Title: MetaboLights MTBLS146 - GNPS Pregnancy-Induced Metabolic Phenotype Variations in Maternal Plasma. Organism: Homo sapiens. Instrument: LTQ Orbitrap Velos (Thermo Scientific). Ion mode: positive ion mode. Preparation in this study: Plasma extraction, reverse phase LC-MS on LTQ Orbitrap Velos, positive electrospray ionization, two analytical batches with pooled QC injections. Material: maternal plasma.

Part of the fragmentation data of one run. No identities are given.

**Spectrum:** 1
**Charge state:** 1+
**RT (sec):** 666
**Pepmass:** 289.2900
MZ, I (%)
88.118, 29
89.103, 3
102.121, 5
106.122, 100
107.111, 11
271.342, 25

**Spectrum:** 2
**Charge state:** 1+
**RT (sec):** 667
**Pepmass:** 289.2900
MZ, I (%)
88.132, 21
102.168, 9
106.151, 51
107.140, 4
244.347, 7
270.363, 100
271.337, 22

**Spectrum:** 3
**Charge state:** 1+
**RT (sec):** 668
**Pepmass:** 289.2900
MZ, I (%)
86.118, 7
107.136, 100
176.872, 3
184.197, 2
257.133, 6
261.322, 3
268.091, 2
272.021, 37
274.308, 4
279.782, 2

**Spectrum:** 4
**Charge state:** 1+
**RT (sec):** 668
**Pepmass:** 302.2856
MZ, I (%)
104.136, 14
115.148, 3
131.137, 6
132.146, 44
150.143, 4
155.193, 5
158.205, 3
159.174, 3
173.168, 12
183.197, 22
201.197, 100
202.184, 35
219.180, 4
220.213, 4
228.258, 9
240.298, 6
246.308, 16
285.274, 22

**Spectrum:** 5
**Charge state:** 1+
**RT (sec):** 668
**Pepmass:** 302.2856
MZ, I (%)
103.115, 3
104.114, 12
115.099, 3
131.134, 4
132.118, 36
141.126, 4
150.098, 3
155.154, 5
158.121, 3
173.155, 12
183.171, 21
201.157, 100
202.150, 32
219.151, 4
220.222, 4
228.257, 9
246.305, 17
285.260, 20

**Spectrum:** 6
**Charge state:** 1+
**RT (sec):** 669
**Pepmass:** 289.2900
MZ, I (%)
88.113, 58
89.113, 3
102.139, 46
106.143, 100
107.115, 5
245.286, 5

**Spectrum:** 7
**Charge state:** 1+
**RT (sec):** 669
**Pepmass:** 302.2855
MZ, I (%)
90.126, 2
115.149, 3
129.139, 3
132.165, 39
150.176, 3
155.181, 5
158.174, 3
159.172, 3
173.208, 12
183.217, 21
201.205, 100
202.191, 38
219.234, 4
220.248, 3
285.240, 15

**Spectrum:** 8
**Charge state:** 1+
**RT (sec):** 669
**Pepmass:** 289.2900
MZ, I (%)
88.125, 13
102.123, 10
106.116, 20
244.301, 7
270.335, 100
271.313, 30

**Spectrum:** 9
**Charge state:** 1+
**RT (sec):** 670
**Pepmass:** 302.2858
MZ, I (%)
90.119, 3
103.129, 6
104.110, 18
115.132, 3
131.107, 11
132.131, 56
150.121, 4
155.157, 5
158.170, 7
173.175, 14
183.188, 21
201.193, 100
202.162, 41
219.162, 4
220.225, 4
228.277, 9
246.298, 15
285.269, 11

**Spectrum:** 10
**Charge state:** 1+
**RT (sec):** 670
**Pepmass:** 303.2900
MZ, I (%)
105.137, 3
132.153, 93
133.135, 7
141.185, 4
150.135, 8
155.183, 5
159.193, 5
173.193, 14
176.183, 10
183.180, 24
184.198, 6
201.179, 100
202.163, 56
203.154, 5
219.177, 3
220.212, 5
228.261, 9
246.294, 17

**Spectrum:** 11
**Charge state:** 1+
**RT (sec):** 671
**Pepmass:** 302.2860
MZ, I (%)
103.065, 9
104.086, 24
131.135, 20
132.101, 76
141.129, 3
150.115, 7
155.107, 4
158.165, 11
173.138, 13
176.130, 9
183.139, 21
201.134, 100
202.157, 42
219.113, 4
220.210, 5
228.206, 9
246.270, 16
285.269, 7

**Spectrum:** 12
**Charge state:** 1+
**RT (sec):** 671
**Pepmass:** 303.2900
MZ, I (%)
104.132, 37
131.149, 26
132.110, 100
133.125, 10
141.128, 4
150.137, 8
158.179, 15
159.139, 5
173.154, 11
176.156, 12
183.172, 19
184.168, 5
201.179, 83
202.144, 52
203.116, 6
220.162, 4
228.261, 8
246.279, 14
